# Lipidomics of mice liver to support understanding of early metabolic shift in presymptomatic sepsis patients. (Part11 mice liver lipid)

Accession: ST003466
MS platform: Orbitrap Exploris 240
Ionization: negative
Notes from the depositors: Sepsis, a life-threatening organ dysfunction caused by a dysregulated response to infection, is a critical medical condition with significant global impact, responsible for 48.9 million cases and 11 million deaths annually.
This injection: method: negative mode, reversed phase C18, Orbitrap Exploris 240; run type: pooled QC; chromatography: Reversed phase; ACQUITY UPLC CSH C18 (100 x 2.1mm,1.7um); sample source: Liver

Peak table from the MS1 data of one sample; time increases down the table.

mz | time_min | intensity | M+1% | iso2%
1061.143 | 12.53 | 1.9e5 | - | -
294.885 | 12.64 | 1.7e5 | - | -
1051.172 | 12.65 | 3.4e5 | 86 | 91
1024.178 | 12.69 | 4.2e5 | - | -
897.153 | 12.69 | 1.9e5 | 50 | -
1092.058 | 12.70 | 1.2e6 | - | -
1090.060 | 12.70 | 8.1e5 | 102 | -
1007.166 | 12.70 | 4.7e5 | 66 | 36
1095.057 | 12.70 | 4.5e5 | - | -
1032.189 | 12.70 | 3.3e5 | - | -
1106.084 | 12.71 | 1.7e5 | 40 | -
896.154 | 12.72 | 3.8e5 | - | -
1093.058 | 12.73 | 1.0e6 | 77 | -
1028.192 | 12.75 | 1.1e6 | 92 | -
794.570 | 12.75 | 4.1e5 | 52 | 19
1096.055 | 12.75 | 2.8e5 | 44 | -
1115.063 | 12.75 | 1.7e5 | 62 | 59
1006.168 | 12.76 | 6.1e5 | - | -
502.859 | 12.76 | 2.2e5 | - | -
570.846 | 12.80 | 2.0e5 | - | -
207.837 | 12.86 | 2.4e5 | - | -
205.840 | 12.86 | 2.0e5 | - | -
610.541 | 12.87 | 2.7e5 | 44 | -
882.622 | 12.93 | 2.2e5 | - | -
1100.089 | 12.96 | 8.2e5 | 102 | -
1102.088 | 12.98 | 1.0e6 | 74 | 46
1110.120 | 12.98 | 3.5e5 | 79 | 67
1057.091 | 13.01 | 3.5e5 | 70 | 52
883.625 | 13.01 | 1.7e5 | - | -
1029.191 | 13.02 | 1.7e6 | 100 | 57
1033.187 | 13.02 | 3.8e5 | - | -
1024.178 | 13.02 | 3.4e5 | - | -
1055.091 | 13.02 | 2.7e5 | 92 | -
1053.168 | 13.02 | 2.0e5 | - | -
1145.134 | 13.03 | 3.1e5 | - | -
1152.020 | 13.03 | 2.3e5 | 61 | 53
576.863 | 13.04 | 1.9e5 | - | -
1160.054 | 13.05 | 2.3e5 | 80 | 101
1114.134 | 13.05 | 2.0e5 | - | -
1061.139 | 13.06 | 1.1e6 | 87 | -
1144.135 | 13.06 | 5.8e5 | - | -
1037.194 | 13.06 | 2.9e5 | 83 | -
880.141 | 13.06 | 2.9e5 | 40 | -
1127.171 | 13.06 | 2.5e5 | 95 | 81
1034.183 | 13.06 | 2.3e5 | 61 | 42
1140.155 | 13.07 | 1.5e6 | 109 | 78
1063.137 | 13.07 | 1.4e6 | 75 | 61
1089.157 | 13.07 | 5.4e5 | 97 | 63
1067.135 | 13.09 | 2.3e5 | - | -
248.960 | 13.09 | 2.0e5 | - | -
1152.188 | 13.10 | 5.8e5 | - | -
681.512 | 13.10 | 4.8e5 | 50 | -
752.341 | 13.10 | 2.1e5 | 44 | 109
421.226 | 13.10 | 1.8e5 | - | -
1174.195 | 13.10 | 1.7e5 | - | -
1180.206 | 13.11 | 4.6e5 | - | -
753.474 | 13.11 | 3.3e5 | 46 | -
1156.186 | 13.11 | 3.0e5 | - | -
1097.211 | 13.11 | 2.7e5 | - | -
1121.208 | 13.11 | 2.2e5 | 49 | -
1099.195 | 13.11 | 2.0e5 | - | -
491.359 | 13.11 | 1.6e5 | - | -
1237.144 | 13.12 | 8.3e5 | - | -
1229.206 | 13.12 | 6.7e5 | 95 | -
1151.188 | 13.12 | 4.6e5 | - | -
1292.167 | 13.12 | 3.3e5 | - | -
917.186 | 13.12 | 2.6e5 | 65 | -
1192.100 | 13.12 | 2.6e5 | 115 | -
1224.184 | 13.12 | 2.6e5 | - | -
1349.139 | 13.12 | 2.2e5 | 115 | -
1182.202 | 13.12 | 1.6e5 | - | -
1235.143 | 13.13 | 7.1e5 | - | -
683.172 | 13.13 | 4.9e5 | - | -
1190.158 | 13.14 | 7.7e5 | - | -
1157.179 | 13.14 | 3.0e5 | 77 | -
1174.233 | 13.15 | 1.6e6 | - | -
1238.145 | 13.15 | 9.5e5 | 56 | 42
1182.123 | 13.15 | 6.8e5 | - | -
1134.251 | 13.17 | 1.5e6 | 66 | -
858.623 | 13.17 | 1.4e6 | 51 | -
953.123 | 13.17 | 1.3e6 | - | -
1180.182 | 13.17 | 1.3e6 | - | -
1199.157 | 13.17 | 1.2e6 | 91 | 67
803.196 | 13.17 | 1.1e6 | - | -
1133.250 | 13.17 | 1.1e6 | - | -
378.918 | 13.17 | 9.3e5 | - | -
1197.159 | 13.17 | 7.2e5 | - | -
304.914 | 13.18 | 1.4e6 | - | -
877.212 | 13.18 | 1.3e6 | 72 | 65
242.943 | 13.18 | 1.3e6 | - | -
955.122 | 13.18 | 1.3e6 | - | -
1219.218 | 13.18 | 1.1e6 | 76 | -
1112.248 | 13.18 | 1.1e6 | 69 | 99
227.493 | 13.18 | 9.6e5 | - | -
1213.256 | 13.18 | 8.9e5 | - | -
1090.129 | 13.18 | 7.4e5 | - | -
1215.246 | 13.18 | 7.1e5 | - | -
440.889 | 13.18 | 5.2e5 | - | -
201.071 | 13.19 | 1.7e6 | - | -
981.117 | 13.19 | 1.3e6 | 58 | 54
227.497 | 13.19 | 8.7e5 | - | -
938.109 | 13.19 | 8.1e5 | - | -
1181.125 | 13.19 | 6.9e5 | - | -
1026.234 | 13.19 | 6.2e5 | - | -
744.555 | 13.20 | 1.5e6 | 53 | -
954.122 | 13.20 | 1.1e6 | - | -
921.150 | 13.20 | 1.0e6 | - | -
1098.209 | 13.20 | 4.6e5 | - | -
770.570 | 13.22 | 8.1e5 | - | -
956.120 | 13.22 | 7.7e5 | - | -
1223.184 | 13.23 | 8.3e5 | - | -
1188.159 | 13.25 | 6.4e5 | - | -
1089.127 | 13.26 | 1.0e6 | - | -
1214.154 | 13.26 | 8.0e5 | 83 | 50
1221.192 | 13.26 | 7.8e5 | 114 | -
843.660 | 13.26 | 7.7e5 | 64 | -
1191.159 | 13.26 | 4.5e5 | - | -
911.647 | 13.26 | 2.6e5 | - | -
996.079 | 13.26 | 2.4e5 | - | -
998.075 | 13.26 | 2.0e5 | - | -
1184.125 | 13.26 | 1.8e5 | - | -
1290.173 | 13.27 | 1.3e6 | 108 | -
1211.156 | 13.27 | 6.6e5 | 113 | -
862.558 | 13.27 | 5.0e5 | 50 | -
1240.169 | 13.27 | 4.5e5 | 64 | -
1057.225 | 13.27 | 3.8e5 | 105 | -
820.586 | 13.27 | 3.1e5 | 57 | -
594.123 | 13.27 | 2.1e5 | - | -
930.545 | 13.27 | 1.6e5 | - | -
1006.168 | 13.29 | 8.7e5 | 50 | -
817.644 | 13.29 | 6.5e5 | 65 | -
1031.191 | 13.30 | 8.9e5 | 68 | 56
1289.171 | 13.30 | 8.8e5 | - | -
949.163 | 13.30 | 7.9e5 | 83 | 79
1084.180 | 13.30 | 4.1e5 | - | -
1039.210 | 13.30 | 3.6e5 | 96 | -
1042.198 | 13.30 | 3.3e5 | 70 | -
885.631 | 13.30 | 2.0e5 | - | -
248.900 | 13.30 | 2.0e5 | - | -
1274.247 | 13.30 | 1.9e5 | - | -
1011.136 | 13.30 | 1.8e5 | - | -
1010.129 | 13.30 | 1.7e5 | - | -
1292.166 | 13.31 | 8.6e5 | 73 | 51
371.065 | 13.31 | 2.3e5 | - | -
852.656 | 13.31 | 1.7e5 | - | -
1071.098 | 13.31 | 1.6e5 | - | -
1147.096 | 13.32 | 2.5e5 | - | -
1134.235 | 13.32 | 1.7e5 | - | -
256.955 | 13.33 | 3.2e5 | - | -
210.950 | 13.33 | 2.7e5 | - | -
745.137 | 13.33 | 1.6e5 | - | -
1234.182 | 13.35 | 6.7e5 | - | -
1236.154 | 13.35 | 6.1e5 | - | -
221.025 | 13.35 | 3.7e5 | - | -
493.242 | 13.35 | 3.6e5 | - | -
1219.130 | 13.35 | 2.3e5 | - | -
609.557 | 13.35 | 2.0e5 | - | -
1213.155 | 13.36 | 8.5e5 | - | -
1181.200 | 13.36 | 7.2e5 | 54 | 60
1239.165 | 13.36 | 4.1e5 | - | -
817.158 | 13.36 | 2.3e5 | - | -
1174.195 | 13.37 | 5.0e5 | - | -
846.621 | 13.37 | 2.6e5 | - | -
1092.154 | 13.38 | 5.1e5 | - | -
1132.137 | 13.38 | 3.2e5 | - | -
1163.138 | 13.38 | 2.5e5 | - | -
1192.102 | 13.38 | 2.4e5 | - | -
965.129 | 13.38 | 2.2e5 | - | -
1093.150 | 13.39 | 6.7e5 | 95 | 82
1160.055 | 13.39 | 3.6e5 | 79 | -
1218.143 | 13.39 | 2.5e5 | - | -
983.115 | 13.39 | 2.2e5 | - | -
341.049 | 13.39 | 1.7e5 | - | -
953.124 | 13.40 | 9.6e5 | 77 | 66
802.575 | 13.40 | 6.9e5 | - | -
778.575 | 13.40 | 5.2e5 | 59 | -
1014.096 | 13.40 | 1.7e5 | - | -
1162.053 | 13.41 | 4.1e5 | - | -
843.660 | 13.41 | 3.1e5 | - | -
981.116 | 13.41 | 2.5e5 | - | -
1161.143 | 13.41 | 2.0e5 | 104 | -
743.138 | 13.42 | 8.9e5 | - | -
1020.222 | 13.42 | 7.8e5 | - | -
744.139 | 13.42 | 6.8e5 | - | -
957.231 | 13.42 | 4.5e5 | - | -
943.203 | 13.42 | 4.1e5 | - | -
1067.203 | 13.42 | 2.9e5 | - | -
746.138 | 13.42 | 2.7e5 | - | -
833.189 | 13.42 | 2.5e5 | - | -
227.496 | 13.42 | 2.0e5 | - | -
206.973 | 13.43 | 1.5e6 | - | -
995.260 | 13.44 | 6.8e5 | 83 | 94
1127.176 | 13.46 | 3.2e5 | 90 | -
1042.191 | 13.46 | 2.0e5 | - | -
1092.058 | 13.47 | 5.6e5 | - | -
343.995 | 13.47 | 1.6e5 | - | -
1090.059 | 13.48 | 4.9e5 | 92 | -
1094.056 | 13.48 | 4.7e5 | - | -
1055.165 | 13.48 | 3.4e5 | 61 | -
1125.176 | 13.48 | 3.1e5 | - | -
